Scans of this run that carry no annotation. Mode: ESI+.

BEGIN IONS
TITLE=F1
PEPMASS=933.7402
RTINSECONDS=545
133.1045 8
164.0025 13
286.9887 9
313.2520 8
354.2412 7
381.2242 9
383.2388 13
625.5162 13
666.4871 7
675.5079 7
677.5209 9
678.4826 8
766.5179 13
788.5375 7
796.5291 11
797.5244 8
915.6701 8
915.7304 19
916.7285 9
929.7645 8
930.7651 20
931.1344 8
931.2054 32
931.5529 7
931.6310 11
931.7446 52
932.2125 31
933.7381 100
END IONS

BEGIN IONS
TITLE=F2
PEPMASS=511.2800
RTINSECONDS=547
135.1177 6
142.9392 100
160.9484 5
256.2602 20
283.2179 6
283.2592 21
509.4358 4
END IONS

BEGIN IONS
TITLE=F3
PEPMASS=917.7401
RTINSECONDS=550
365.2310 1
367.2412 16
368.2483 2
551.4995 1
659.4779 1
661.4992 16
662.5059 8
663.5108 1
780.5505 1
788.5255 1
913.7486 1
914.7006 1
915.7231 6
917.7394 100
END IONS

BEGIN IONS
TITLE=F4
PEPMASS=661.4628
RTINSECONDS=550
161.0603 6
179.0686 11
189.0499 4
197.0637 2
197.0871 4
207.0613 6
208.0720 3
225.0743 47
226.0810 6
243.0921 4
377.2007 6
437.2037 5
489.3169 14
490.3297 5
546.3815 3
549.2455 2
549.3362 23
550.3340 6
593.2691 6
601.3764 4
601.4418 16
602.4479 9
658.5065 8
658.6069 16
659.4425 3
659.5004 6
659.6137 11
661.4623 100
END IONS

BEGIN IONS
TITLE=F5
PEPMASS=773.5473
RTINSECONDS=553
120.9643 6
133.1085 5
153.1240 5
184.0742 100
185.0794 8
186.0854 5
263.2417 4
337.2710 56
338.2740 17
339.2144 4
339.2862 63
340.2527 6
340.2938 18
385.3458 11
386.3333 7
599.5065 11
600.4998 7
601.5221 6
629.5410 5
630.5607 7
731.5088 5
END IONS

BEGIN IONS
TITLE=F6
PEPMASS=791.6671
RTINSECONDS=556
167.9810 5
184.0730 100
185.0756 6
185.9885 5
195.0034 19
337.2726 5
339.2860 4
407.3258 50
408.3275 15
425.3359 28
426.3390 8
439.2217 11
448.3518 4
457.2304 12
459.2459 12
649.5159 6
788.5173 28
789.5084 19
END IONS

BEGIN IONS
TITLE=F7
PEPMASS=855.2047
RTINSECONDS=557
184.0734 2
223.0638 1
225.0468 1
251.0782 1
285.0067 1
299.0580 1
301.0620 1
355.0676 2
356.0699 2
357.0658 2
358.0697 1
359.0244 1
360.0269 1
361.0237 1
371.0936 1
373.0899 1
431.0765 1
788.3992 1
788.5176 5
789.5208 2
855.2053 100
END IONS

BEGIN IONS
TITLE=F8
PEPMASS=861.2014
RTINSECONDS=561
789.5132 5
857.2041 84
858.2034 100
859.2045 80
859.6887 7
861.2063 14
END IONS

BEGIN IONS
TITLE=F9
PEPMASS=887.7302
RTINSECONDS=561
283.0195 10
333.2079 11
335.2158 26
336.2193 9
337.2275 18
338.2429 4
373.0790 5
461.2040 17
463.2180 29
464.2104 5
551.5003 6
627.4639 10
628.4538 11
629.4749 19
630.4793 7
631.4786 12
632.4483 5
632.4924 8
817.3163 5
817.3674 4
817.4139 12
817.4960 33
818.5057 31
883.6387 12
883.7031 31
884.6948 35
885.7136 92
887.7303 100
END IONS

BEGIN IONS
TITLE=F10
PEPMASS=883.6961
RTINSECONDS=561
198.9665 8
283.0166 21
286.9930 5
333.1970 29
334.2099 7
335.2163 25
337.2325 9
461.1998 27
463.1494 7
463.2165 29
464.2104 6
544.1088 7
551.4901 5
627.3816 6
627.4521 17
628.4646 10
629.4133 6
629.4739 21
631.4537 7
631.4955 10
815.4746 14
817.5000 51
818.3884 6
818.4874 17
880.7151 8
881.6823 10
881.7322 8
883.6976 100
END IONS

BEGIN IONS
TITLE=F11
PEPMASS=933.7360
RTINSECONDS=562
146.9820 9
286.9983 9
353.2302 7
365.2261 8
380.2380 6
383.2369 14
647.4783 8
648.4783 8
677.3068 6
677.4503 7
677.5037 8
678.5081 9
723.4955 7
725.5532 7
766.5131 11
767.5490 6
789.5468 8
796.5179 10
867.4899 6
915.6729 10
915.7117 10
916.7208 12
929.7239 13
930.6353 7
930.7429 13
931.6063 10
931.7424 89
933.7378 100
END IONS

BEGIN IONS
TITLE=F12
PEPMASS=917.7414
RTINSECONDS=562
146.9794 1
365.2326 2
367.2433 21
368.2477 5
551.5011 3
552.5112 1
597.4750 1
661.3474 1
661.5013 18
662.4117 1
662.5028 6
663.5081 2
664.5125 1
721.4742 1
780.5475 2
781.5234 1
788.5155 4
789.5145 2
887.7299 1
914.6921 2
914.7568 2
915.0480 1
915.1812 7
915.5845 1
915.6663 3
915.7311 7
916.1763 8
917.7403 100
END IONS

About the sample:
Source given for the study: animalia
Instrument: maXis
Preparation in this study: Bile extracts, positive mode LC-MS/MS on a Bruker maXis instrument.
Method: positive mode LC-MS/MS, maXis
Material: bile
Dataset: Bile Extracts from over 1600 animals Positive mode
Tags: Bile Acids, Animals, Bile Salts
MassIVE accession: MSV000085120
